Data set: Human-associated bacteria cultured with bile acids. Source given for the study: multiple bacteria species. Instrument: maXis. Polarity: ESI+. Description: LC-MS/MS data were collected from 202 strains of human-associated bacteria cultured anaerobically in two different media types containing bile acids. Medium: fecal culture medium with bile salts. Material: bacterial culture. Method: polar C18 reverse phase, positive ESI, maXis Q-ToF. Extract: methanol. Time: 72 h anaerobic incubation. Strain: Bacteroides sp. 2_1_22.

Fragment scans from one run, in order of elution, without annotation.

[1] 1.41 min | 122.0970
75.0179 = 6
77.0382 = 63
78.9849 = 9
79.0538 = 65
81.9379 = 6
95.0487 = 11
96.9957 = 3
97.0114 = 7
97.0753 = 4
103.0533 = 76
104.0552 = 4
105.0459 = 29
105.0709 = 100
119.0723 = 6
120.0412 = 4
120.0832 = 7

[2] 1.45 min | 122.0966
76.0189 = 4
77.0388 = 71
77.0597 = 7
78.0423 = 11
79.0161 = 5
79.0545 = 61
80.0461 = 4
91.0537 = 18
94.0624 = 5
95.0490 = 7
97.0417 = 5
103.0546 = 84
104.0575 = 9
105.0438 = 16
105.0692 = 100
106.0752 = 8
120.0554 = 4
120.0810 = 9

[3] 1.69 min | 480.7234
114.0895 = 11
141.0986 = 16
185.1080 = 13
186.1096 = 38
198.0870 = 12
200.1425 = 11
201.1243 = 100
243.1582 = 12
253.1498 = 29
293.1532 = 59
303.1678 = 13
311.1588 = 16
318.1573 = 42
319.1600 = 20
329.1705 = 39
347.1751 = 11
461.2184 = 13
474.7442 = 14

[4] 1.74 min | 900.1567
116.0705 = 27
136.0768 = 17
215.1734 = 3
242.2583 = 2
262.1064 = 7
275.1151 = 2
279.1350 = 100
280.1387 = 11
281.1391 = 3
367.1285 = 2
472.2337 = 3
512.2036 = 2
624.0316 = 2
750.3307 = 2

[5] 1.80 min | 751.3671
84.0810 = 8
226.0837 = 8
242.0220 = 8
244.1587 = 10
308.1526 = 8
315.0042 = 8
345.9297 = 8
380.1162 = 8
384.0133 = 11
477.6772 = 10
478.6531 = 7
508.2161 = 7
534.7366 = 11
574.1942 = 9
655.3041 = 9
659.9850 = 8
732.8464 = 10
751.3730 = 100

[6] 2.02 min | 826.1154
118.0650 = 11
154.0300 = 5
188.0712 = 77
205.0477 = 5
205.0979 = 9
206.0968 = 8
305.0204 = 10
339.1359 = 6
362.8687 = 6
418.1929 = 6
487.1731 = 5
536.7317 = 5
549.4086 = 6
615.2184 = 7
622.0278 = 100
623.0266 = 6
729.4888 = 6
814.0922 = 5

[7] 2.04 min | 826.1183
188.0705 = 47
189.0739 = 5
205.0968 = 9
206.0963 = 4
216.9765 = 3
353.9685 = 3
368.1970 = 2
556.5146 = 2
596.2766 = 2
602.7728 = 2
606.0181 = 2
606.6971 = 2
621.6350 = 2
622.0301 = 100
623.0350 = 16
661.5233 = 2
747.0236 = 3
790.3384 = 3

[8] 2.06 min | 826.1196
132.0798 = 2
146.0590 = 4
188.0712 = 36
189.0734 = 5
205.0963 = 20
622.0298 = 100
623.0309 = 13
624.0289 = 4

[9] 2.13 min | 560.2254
84.0434 = 10
139.0396 = 9
140.0887 = 13
146.0591 = 24
188.0691 = 100
189.0738 = 23
211.1055 = 10
212.1084 = 9
247.1116 = 15
261.1401 = 17
274.1034 = 12
276.1220 = 9
309.0777 = 10
322.0920 = 11
339.1072 = 9
346.1950 = 10
481.2265 = 10
558.2883 = 31

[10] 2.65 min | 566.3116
116.0697 = 89
120.0785 = 78
128.0586 = 40
169.1335 = 100
171.1136 = 40
173.0893 = 46
182.0238 = 80
197.1274 = 85
213.0921 = 56
255.0931 = 47
281.1160 = 48
337.0565 = 40
409.2136 = 45
437.2010 = 59
438.2151 = 48
439.6969 = 40
473.7344 = 44
475.1919 = 46

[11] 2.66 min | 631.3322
86.0979 = 30
116.0683 = 25
155.0816 = 18
169.1347 = 17
187.1090 = 17
205.0638 = 13
212.1028 = 14
235.0055 = 12
266.1188 = 23
296.1737 = 13
330.1144 = 12
330.1845 = 13
364.1843 = 18
365.1839 = 24
422.2042 = 100
452.2557 = 20
511.2486 = 14
563.7470 = 14

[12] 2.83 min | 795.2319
84.0818 = 18
86.0942 = 17
120.0801 = 15
136.0666 = 14
169.1361 = 19
201.1188 = 14
213.1239 = 28
240.1364 = 27
337.1885 = 15
389.2711 = 17
452.2139 = 21
466.2495 = 14
546.2536 = 15
553.9806 = 14
593.2639 = 14
600.1964 = 18
721.9066 = 15
795.2328 = 100

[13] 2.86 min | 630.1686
85.0275 = 22
129.0519 = 17
129.1028 = 8
153.0196 = 15
219.0192 = 5
303.0866 = 100
304.0936 = 16
305.0970 = 6
325.0727 = 17
331.0981 = 34
340.0731 = 5
403.0898 = 7
476.1169 = 28
477.1189 = 7
483.1146 = 12
487.1211 = 6
503.0849 = 10
630.1685 = 7

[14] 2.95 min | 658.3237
102.0550 = 19
116.0718 = 100
217.1298 = 29
227.0999 = 49
228.1107 = 22
245.1165 = 26
263.1400 = 23
340.1290 = 29
352.2073 = 15
360.1961 = 61
373.2181 = 20
441.2450 = 21
456.0190 = 19
459.2614 = 18
489.2328 = 20
508.1690 = 16
537.2903 = 32
575.5717 = 18

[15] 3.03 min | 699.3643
169.1342 = 4
191.0998 = 3
409.1978 = 4
436.2171 = 3
438.2122 = 4
508.3052 = 4
522.2845 = 3
547.0953 = 4
549.2365 = 6
551.2866 = 4
556.5712 = 4
568.3393 = 4
579.3240 = 8
650.8335 = 10
651.3359 = 7
651.8365 = 6
670.8619 = 5
699.3631 = 100

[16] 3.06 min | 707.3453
241.0883 = 5
396.1894 = 5
432.7134 = 5
439.1935 = 7
493.1545 = 5
565.6993 = 4
566.2952 = 6
635.8243 = 6
636.8181 = 4
641.3073 = 4
658.8124 = 6
661.8149 = 6
687.3297 = 6
695.3785 = 5
698.8715 = 5
699.3550 = 6
701.3542 = 9
707.3441 = 100

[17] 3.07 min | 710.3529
101.0744 = 5
187.1149 = 9
188.1072 = 5
289.0298 = 6
489.2493 = 7
531.2887 = 7
548.7616 = 5
587.3132 = 6
628.3152 = 6
636.3032 = 7
658.8237 = 6
699.3329 = 5
707.3458 = 100
707.8472 = 87
708.3378 = 31
708.8164 = 6
708.8487 = 8
710.3588 = 20

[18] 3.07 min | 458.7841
85.1027 = 13
110.0714 = 26
142.0683 = 13
159.0582 = 12
168.0859 = 12
169.1349 = 15
229.1556 = 79
230.1601 = 19
231.1576 = 13
234.0484 = 14
251.1499 = 15
258.1476 = 13
279.1011 = 15
334.8887 = 13
347.1876 = 22
365.1948 = 100
366.2112 = 24
374.2164 = 14

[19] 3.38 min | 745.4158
147.0784 = 22
169.1367 = 35
183.1519 = 14
197.1278 = 28
229.1557 = 100
230.1541 = 12
231.1585 = 12
338.1333 = 38
409.2170 = 41
437.2056 = 56
438.2014 = 13
524.2546 = 12
544.2413 = 12
550.3007 = 13
564.8046 = 10
607.3074 = 11
686.3911 = 16
711.3978 = 13

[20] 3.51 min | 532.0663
94.0626 = 4
152.0504 = 4
162.0529 = 4
182.0272 = 100
183.0273 = 12
196.0484 = 4
201.0660 = 4
228.0796 = 4
241.0835 = 5
245.9387 = 4
307.0627 = 4
312.0921 = 6
334.8206 = 4
364.9179 = 4
428.0808 = 6
457.1097 = 6
486.0666 = 4
532.0671 = 25

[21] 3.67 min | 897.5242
102.0535 = 14
119.0514 = 12
120.0803 = 36
122.1000 = 13
136.0771 = 100
183.1433 = 16
188.0637 = 15
213.1623 = 16
216.0959 = 14
224.1045 = 17
231.0922 = 13
323.1701 = 13
356.2088 = 14
462.2328 = 12
499.3038 = 24
623.6078 = 13
774.8355 = 17
865.4434 = 16

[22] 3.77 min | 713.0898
136.0782 = 10
155.1240 = 9
182.0264 = 100
251.1330 = 9
278.1483 = 9
286.0875 = 11
291.0205 = 8
322.1878 = 9
363.0516 = 15
389.0769 = 9
421.1727 = 9
456.9865 = 14
486.1151 = 8
488.0800 = 9
510.2077 = 10
532.4927 = 9
585.1689 = 11
586.7876 = 9

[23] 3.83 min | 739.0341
177.0406 = 12
182.0255 = 43
183.0302 = 11
207.9760 = 15
345.0049 = 17
383.0169 = 16
388.9959 = 60
407.0034 = 100
408.0201 = 13
409.0010 = 25
425.0172 = 21
425.2223 = 14
427.0102 = 14
538.5856 = 11
546.1939 = 12
570.0210 = 45
571.0106 = 12
697.0872 = 11

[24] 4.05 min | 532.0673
83.0876 = 10
101.1065 = 10
158.0220 = 13
159.0310 = 15
182.0283 = 100
199.1427 = 10
217.0526 = 12
240.1019 = 11
248.0672 = 11
274.0756 = 11
286.0861 = 10
288.9030 = 12
319.0590 = 23
357.1004 = 10
363.0076 = 10
363.0465 = 48
492.2348 = 10
528.4838 = 12

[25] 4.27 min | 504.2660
136.9311 = 10
161.0077 = 10
214.9204 = 14
229.1088 = 14
238.9006 = 9
266.0598 = 10
269.9641 = 9
321.9320 = 11
323.0605 = 8
336.8305 = 8
342.3756 = 9
361.4466 = 8
467.2346 = 8
479.2347 = 8
486.2533 = 18
487.2675 = 9
488.2649 = 11
504.2641 = 100

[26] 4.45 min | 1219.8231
271.1707 = 3
335.2382 = 9
336.2404 = 3
353.2480 = 63
354.2522 = 21
355.2547 = 2
371.2586 = 38
372.2634 = 10
389.2697 = 100
390.2721 = 29
391.2740 = 5
407.2797 = 7
408.2856 = 2
795.5385 = 8
796.5502 = 5
813.5508 = 37
814.5539 = 19
815.5557 = 6

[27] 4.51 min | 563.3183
102.0900 = 10
156.0849 = 15
189.0848 = 11
220.0546 = 9
235.1029 = 12
251.0928 = 12
282.0195 = 11
319.1424 = 12
325.0095 = 13
386.8046 = 10
407.1698 = 11
437.2278 = 12
445.1185 = 11
453.8077 = 9
455.2466 = 10
470.7733 = 9
517.5886 = 10
563.3246 = 100

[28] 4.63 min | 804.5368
226.1480 = 7
250.1760 = 10
334.8016 = 7
351.7533 = 6
387.2041 = 7
398.9802 = 9
415.1747 = 7
427.7300 = 6
453.3003 = 7
468.7112 = 7
504.3558 = 8
516.9363 = 7
540.7614 = 9
579.7698 = 7
617.2537 = 7
678.8433 = 9
736.1252 = 9
804.5395 = 100

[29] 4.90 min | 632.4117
245.1530 = 2
319.2404 = 2
337.2530 = 5
355.2638 = 100
356.2674 = 27
357.2698 = 4
373.2752 = 23
374.2785 = 7
410.2581 = 3
419.2650 = 2
428.2681 = 2
431.2770 = 4
447.2427 = 20
448.2471 = 4
465.2531 = 23
466.2560 = 9
483.2613 = 7

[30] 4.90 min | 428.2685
145.1024 = 3
147.1162 = 4
159.1167 = 3
173.1321 = 2
199.1487 = 2
213.1660 = 3
227.1457 = 2
227.1804 = 3
245.1545 = 4
319.2433 = 3
337.2520 = 4
355.2641 = 100
356.2686 = 29
357.2703 = 4
373.2727 = 5
411.2222 = 5

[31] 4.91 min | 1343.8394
431.2774 = 30
432.2823 = 8
449.2872 = 4
839.5630 = 100
840.5673 = 47
841.5719 = 14
842.5656 = 3

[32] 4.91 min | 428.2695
145.1032 = 2
159.1194 = 3
181.1243 = 3
185.1302 = 3
199.1496 = 4
227.1425 = 2
227.1807 = 3
245.1563 = 6
247.1696 = 6
337.2571 = 6
355.2631 = 100
356.2674 = 31
357.2723 = 4
373.2749 = 7
374.2761 = 3
393.2127 = 3
411.2184 = 7

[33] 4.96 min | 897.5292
80.9491 = 8
355.2625 = 19
431.2827 = 19
432.2762 = 6
447.2494 = 7
453.2571 = 17
471.2775 = 4
489.2350 = 100
490.2308 = 22
491.2322 = 40
492.2369 = 5
509.4201 = 4
614.8596 = 4
751.9069 = 5
817.2051 = 4
856.4980 = 5
861.5381 = 8
897.5174 = 6

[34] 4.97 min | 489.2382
80.9470 = 16
149.0967 = 15
186.1459 = 15
213.1690 = 16
291.0652 = 13
355.2676 = 16
395.2015 = 17
402.7242 = 15
429.2313 = 24
431.2796 = 43
432.2629 = 14
433.2337 = 47
447.2480 = 52
449.2908 = 14
453.2531 = 30
456.2466 = 20
465.2564 = 100
489.2340 = 17

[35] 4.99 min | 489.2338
80.9479 = 34
119.0889 = 15
174.1412 = 14
229.1859 = 15
231.1416 = 13
324.1407 = 17
335.1772 = 16
411.2217 = 16
420.2228 = 17
429.2324 = 26
431.2789 = 67
432.2916 = 25
447.2413 = 32
453.2601 = 27
453.6827 = 16
454.2485 = 14
456.2582 = 14
465.2480 = 100

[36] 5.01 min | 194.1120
76.9285 = 5
79.0535 = 5
90.9017 = 6
91.0532 = 10
94.0658 = 3
95.0492 = 4
107.0495 = 75
109.0983 = 4
116.9276 = 4
118.9210 = 5
126.9444 = 4
133.0655 = 3
135.0435 = 100
135.9641 = 4
136.0472 = 11
151.0023 = 4
186.9388 = 4
187.9294 = 4

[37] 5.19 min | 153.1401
82.0697 = 7
91.9056 = 6
96.0804 = 37
98.9705 = 7
103.0309 = 8
106.9679 = 9
116.9707 = 6
118.9208 = 5
145.8967 = 6
148.0721 = 6
153.1395 = 100

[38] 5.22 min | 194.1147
77.0371 = 17
83.0590 = 6
91.0512 = 6
98.9609 = 7
100.0221 = 6
107.0495 = 69
111.0428 = 9
133.0280 = 8
133.0996 = 7
134.0599 = 7
135.0449 = 100
136.0461 = 28
152.9065 = 16
163.0621 = 8
179.0961 = 9
186.9135 = 7
188.9068 = 7
194.1160 = 9

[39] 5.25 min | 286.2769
79.0533 = 10
83.0815 = 15
84.9575 = 17
85.0988 = 13
95.0834 = 11
96.0912 = 12
101.9498 = 11
129.1434 = 10
130.9535 = 10
202.8975 = 12
240.2689 = 100
240.7562 = 14
252.2671 = 17
253.2745 = 11
256.2612 = 34
257.2614 = 10
268.2651 = 33
270.2832 = 22

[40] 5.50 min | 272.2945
102.1264 = 6
114.1305 = 3
115.0066 = 2
145.9040 = 3
181.0159 = 3
183.0091 = 3
184.2107 = 3
186.2223 = 51
187.2238 = 10
203.0388 = 2
254.2862 = 24
270.2615 = 2
270.3165 = 100

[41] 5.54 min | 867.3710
115.9585 = 3
119.0855 = 4
206.9265 = 4
258.1120 = 3
328.8668 = 3
371.2243 = 3
405.2055 = 3
453.1669 = 100
454.1688 = 41
455.1734 = 17
456.1685 = 6
457.1649 = 3
467.2464 = 4
496.3950 = 4
530.7401 = 4
632.8854 = 3
765.8391 = 3
797.0795 = 3

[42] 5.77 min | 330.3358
88.0736 = 21
106.0825 = 8
110.1003 = 7
124.0851 = 9
152.8865 = 8
179.9936 = 9
182.0151 = 10
185.9750 = 10
200.0323 = 8
210.9218 = 8
218.9101 = 10
227.8762 = 8
231.0470 = 9
245.8963 = 18
271.9797 = 8
300.8925 = 8
312.3295 = 15
330.3389 = 100

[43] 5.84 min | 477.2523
162.9088 = 11
177.0645 = 11
213.1593 = 12
223.1769 = 14
231.0604 = 12
241.0430 = 12
250.1191 = 11
298.8572 = 13
395.2208 = 13
413.2506 = 13
414.2426 = 11
431.2441 = 100
432.2562 = 24
449.2609 = 45
450.2675 = 31
451.2777 = 11
453.2756 = 12
467.2705 = 16

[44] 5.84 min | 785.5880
100.9475 = 12
145.0928 = 12
147.1175 = 24
226.1227 = 12
252.0311 = 12
314.1794 = 12
328.8481 = 14
357.2818 = 100
358.2753 = 17
431.2425 = 14
520.8801 = 14
553.1670 = 12
560.0617 = 14
604.0571 = 21
703.8661 = 14
716.9474 = 15
741.8414 = 13
782.6619 = 12

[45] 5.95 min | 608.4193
163.1483 = 3
215.1811 = 4
221.1542 = 3
275.2005 = 3
339.2705 = 5
357.2799 = 100
358.2831 = 30
359.2877 = 3
394.2608 = 3
403.2676 = 5
412.2778 = 5
413.2332 = 3
431.2479 = 17
432.2509 = 4
449.2598 = 32
450.2645 = 6
467.2696 = 16
468.2744 = 5

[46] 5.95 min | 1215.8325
431.2552 = 6
432.2601 = 2
823.5389 = 100
824.5432 = 49
825.5435 = 15
826.5482 = 2
827.5367 = 3

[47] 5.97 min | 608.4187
243.2141 = 3
247.1675 = 3
321.2570 = 2
339.2683 = 4
357.2790 = 100
358.2847 = 27
359.2907 = 4
394.7669 = 2
403.2702 = 3
412.2743 = 6
412.7732 = 3
431.2476 = 12
432.2519 = 5
449.2586 = 26
450.2656 = 4
467.2684 = 10
468.2746 = 3
608.4176 = 4

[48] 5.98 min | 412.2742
109.1033 = 6
121.1006 = 7
135.1134 = 7
136.1189 = 5
137.1285 = 5
147.1143 = 7
177.1685 = 7
195.1342 = 5
201.1580 = 10
203.1412 = 6
243.2112 = 5
247.1688 = 17
275.2037 = 11
339.2700 = 17
357.2801 = 100
358.2817 = 31
394.2660 = 7
395.2264 = 8

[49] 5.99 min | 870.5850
82.9462 = 6
216.0648 = 13
306.2768 = 6
307.2870 = 10
337.2738 = 100
338.2763 = 20
437.2632 = 6
438.2677 = 6
460.2850 = 26
461.2878 = 7
473.2378 = 7
474.2456 = 11
475.2456 = 15
477.2583 = 6
478.2939 = 92
479.3011 = 17
480.2793 = 6
676.3814 = 5

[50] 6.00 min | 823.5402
263.1304 = 5
412.2066 = 6
415.2742 = 6
426.2023 = 4
427.1213 = 5
431.2617 = 14
434.2563 = 4
437.1997 = 20
438.1950 = 4
438.2726 = 6
455.7940 = 5
481.7346 = 6
609.3915 = 5
627.3938 = 16
627.8942 = 12
628.3915 = 5
631.3866 = 4
823.5386 = 100

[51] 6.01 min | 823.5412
244.2122 = 7
357.2775 = 18
381.3328 = 7
413.2377 = 7
415.2807 = 7
425.2658 = 7
431.2578 = 50
432.2587 = 9
437.1924 = 17
447.2398 = 8
448.0787 = 7
449.2597 = 60
450.2565 = 28
467.2687 = 25
600.3868 = 9
691.1148 = 7
710.8019 = 8
823.5463 = 100

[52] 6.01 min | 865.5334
80.9483 = 18
149.1366 = 6
432.2359 = 6
433.2475 = 6
437.2653 = 35
439.2762 = 6
439.6871 = 6
473.2412 = 100
474.2447 = 33
475.2355 = 26
475.3289 = 6
475.7929 = 22
476.2420 = 15
476.2972 = 12
478.2930 = 9
582.1873 = 6
672.8993 = 6
823.5395 = 6

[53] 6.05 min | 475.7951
80.9470 = 48
104.1060 = 31
167.0461 = 55
184.0747 = 46
241.0299 = 48
280.1601 = 81
288.9298 = 28
337.2696 = 52
338.2158 = 41
413.2336 = 33
415.2814 = 82
431.2563 = 90
432.2529 = 52
437.2662 = 100
449.2608 = 64
451.1425 = 30
467.2630 = 33
473.2496 = 39

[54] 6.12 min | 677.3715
160.1213 = 10
194.0064 = 10
222.9147 = 9
240.0949 = 11
252.2764 = 9
302.9667 = 9
326.9354 = 9
359.0864 = 12
376.8428 = 11
376.9146 = 9
507.3713 = 10
515.3208 = 17
516.1535 = 9
516.3231 = 10
589.0231 = 10
606.0126 = 12
639.3199 = 14
677.3700 = 100

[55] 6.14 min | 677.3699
158.9693 = 13
184.0694 = 22
321.0966 = 11
337.0673 = 17
353.2372 = 12
354.1902 = 9
452.7983 = 10
467.2723 = 12
485.0218 = 11
508.7280 = 10
523.2205 = 12
523.7720 = 10
538.5316 = 24
539.5424 = 11
575.1353 = 11
619.2133 = 11
652.6609 = 10
677.3694 = 100

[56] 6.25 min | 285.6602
128.9634 = 43
132.9973 = 48
134.0100 = 40
157.9919 = 43
164.9227 = 60
177.8784 = 43
186.2217 = 66
202.8777 = 40
216.9681 = 44
220.9046 = 48
224.1137 = 32
225.1634 = 44
230.2562 = 44
238.1268 = 54
243.1343 = 100
251.1875 = 41
251.9156 = 48
262.1431 = 34

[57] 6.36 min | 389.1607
91.0529 = 33
191.1086 = 9
211.0246 = 36
229.0345 = 100
230.0346 = 13
246.1844 = 10
247.0444 = 96
248.0471 = 16
249.0522 = 11
269.0487 = 20
287.0578 = 52
288.0632 = 12
305.0699 = 26
306.0709 = 9
307.0474 = 16
323.0771 = 85
325.0601 = 11
345.1648 = 10

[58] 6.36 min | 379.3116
104.1082 = 12
122.0264 = 8
128.9526 = 13
129.9849 = 8
131.0835 = 11
133.0503 = 13
148.1227 = 9
184.0723 = 10
185.0079 = 9
185.8933 = 8
203.0280 = 9
215.0420 = 10
221.9644 = 11
222.9016 = 8
252.9316 = 9
261.1802 = 8
377.2113 = 12
379.3150 = 100

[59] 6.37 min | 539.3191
121.0266 = 4
124.0837 = 4
130.0673 = 4
150.1369 = 4
170.0755 = 4
184.0798 = 6
245.1189 = 5
335.3501 = 5
341.3237 = 4
354.3105 = 3
366.2549 = 4
398.3640 = 3
437.2056 = 3
476.9049 = 6
478.3326 = 5
485.2639 = 4
504.3424 = 5
539.3187 = 100

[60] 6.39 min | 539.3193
82.9431 = 13
107.0455 = 6
139.9736 = 7
200.9639 = 9
229.0521 = 7
278.1113 = 8
281.2860 = 8
313.1832 = 10
341.2031 = 9
351.1241 = 9
359.3054 = 6
361.3189 = 9
369.2447 = 10
391.2090 = 9
398.0454 = 7
403.1892 = 7
415.2791 = 7
539.3236 = 100

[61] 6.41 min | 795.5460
164.9299 = 7
168.8973 = 8
184.0781 = 10
191.0645 = 7
294.7528 = 17
437.2205 = 7
454.1841 = 12
455.1885 = 7
460.1911 = 8
477.2688 = 12
537.2889 = 8
538.5225 = 13
556.8853 = 7
673.1696 = 7
708.4816 = 12
736.5526 = 9
752.4703 = 7
795.5440 = 100

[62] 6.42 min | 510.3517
84.0922 = 5
104.1060 = 37
106.9700 = 6
108.0874 = 5
142.0285 = 16
156.9489 = 7
161.1329 = 7
163.0146 = 8
184.0754 = 100
186.0902 = 5
238.9160 = 5
256.0585 = 5
327.2918 = 7
366.3174 = 6
492.3432 = 5
492.3868 = 5
508.3817 = 7
510.3544 = 12

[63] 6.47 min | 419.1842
94.0749 = 9
98.9860 = 12
103.0544 = 12
105.0330 = 9
160.0713 = 11
184.0736 = 14
192.8611 = 10
221.0538 = 23
267.7891 = 11
285.1103 = 23
301.2894 = 11
321.1427 = 28
328.0651 = 10
350.9102 = 14
359.7886 = 10
360.3159 = 12
408.2800 = 10
419.1848 = 100

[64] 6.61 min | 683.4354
80.9487 = 9
98.1057 = 9
174.0230 = 9
184.0765 = 11
184.8912 = 12
284.8460 = 11
309.1419 = 8
326.3109 = 12
348.7872 = 8
362.1627 = 10
452.8659 = 10
487.2770 = 9
539.5333 = 15
540.3748 = 8
540.5345 = 8
548.5475 = 11
580.1083 = 8
683.4365 = 100

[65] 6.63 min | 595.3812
162.8959 = 8
184.0757 = 9
192.0647 = 8
194.0299 = 8
200.1093 = 8
239.1223 = 9
242.1819 = 9
258.0587 = 8
293.9934 = 10
320.8692 = 12
343.2974 = 9
377.1863 = 10
454.4146 = 9
502.1285 = 9
548.5155 = 8
559.2439 = 8
578.3348 = 9
595.3790 = 100

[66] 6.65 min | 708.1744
99.0808 = 9
133.0857 = 13
133.9743 = 13
164.9325 = 14
174.9485 = 9
184.0712 = 17
196.8849 = 11
225.0477 = 9
226.9554 = 11
295.9883 = 9
470.0326 = 11
540.7787 = 10
565.5562 = 10
566.5522 = 67
567.5628 = 16
613.0586 = 9
655.2380 = 13
708.1683 = 100

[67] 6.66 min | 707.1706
80.9469 = 15
125.0043 = 6
184.0734 = 42
189.0538 = 7
224.9867 = 8
280.3118 = 8
286.9741 = 7
340.3152 = 9
358.0840 = 8
360.2109 = 8
418.0731 = 8
465.2690 = 7
548.5292 = 9
549.5452 = 11
566.5466 = 52
567.5529 = 12
679.4121 = 7
707.1701 = 100

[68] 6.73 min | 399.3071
107.9664 = 6
109.1021 = 8
115.9639 = 11
116.9681 = 6
121.0594 = 7
129.0195 = 6
149.9910 = 8
176.9885 = 7
223.0963 = 8
264.2094 = 6
264.2705 = 7
298.2777 = 18
299.2728 = 7
354.2745 = 7
357.2506 = 7
379.3110 = 8
380.2769 = 8
399.3051 = 100

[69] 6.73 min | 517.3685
145.9832 = 5
167.0617 = 5
184.0729 = 7
184.8921 = 12
204.0468 = 5
225.9607 = 5
239.2484 = 7
258.2728 = 5
264.2733 = 7
266.8211 = 5
269.2387 = 5
271.0906 = 7
299.0585 = 6
371.3338 = 6
422.8256 = 6
514.5088 = 12
515.4197 = 8
517.3712 = 100

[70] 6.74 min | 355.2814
77.0045 = 11
80.9482 = 9
95.0836 = 15
115.0582 = 8
123.1182 = 8
139.0920 = 10
147.1224 = 10
149.0656 = 9
158.9664 = 8
185.1371 = 11
190.0983 = 9
201.1659 = 16
203.1451 = 11
205.1225 = 8
216.1806 = 9
242.0547 = 8
297.2429 = 12
355.2835 = 100

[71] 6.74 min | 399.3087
105.0699 = 5
115.9630 = 11
133.9300 = 5
137.9682 = 6
142.9441 = 6
166.1693 = 5
184.0722 = 8
204.0169 = 7
204.9180 = 6
222.2305 = 5
250.0126 = 8
295.0129 = 6
298.2720 = 7
299.1775 = 7
316.1168 = 5
317.2777 = 6
345.2449 = 5
399.3087 = 100

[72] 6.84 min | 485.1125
80.9486 = 9
86.0984 = 10
132.1007 = 10
158.9613 = 9
160.9773 = 11
184.8902 = 15
216.9242 = 9
217.0246 = 12
225.0724 = 11
233.0689 = 10
240.2261 = 19
252.8760 = 11
346.7870 = 11
429.2755 = 10
437.2643 = 19
439.3052 = 15
445.2993 = 12
485.1132 = 100

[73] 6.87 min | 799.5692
86.0978 = 5
119.0845 = 5
124.9973 = 3
184.0738 = 88
209.1329 = 4
227.1766 = 4
245.1505 = 3
313.2146 = 4
338.2625 = 3
355.2624 = 100
356.2699 = 25
373.2809 = 13
710.5170 = 4
727.5309 = 9
728.5358 = 5
737.5198 = 3
763.5482 = 4
796.5493 = 3

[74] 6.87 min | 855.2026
184.0742 = 21
223.1447 = 9
226.9533 = 9
291.2642 = 8
333.2842 = 8
342.0160 = 10
374.3010 = 8
423.3168 = 10
432.0820 = 8
670.6210 = 20
671.6039 = 9
676.0715 = 10
794.6160 = 18
795.5977 = 9
851.5480 = 9
852.5666 = 20
853.6661 = 12
855.2051 = 100
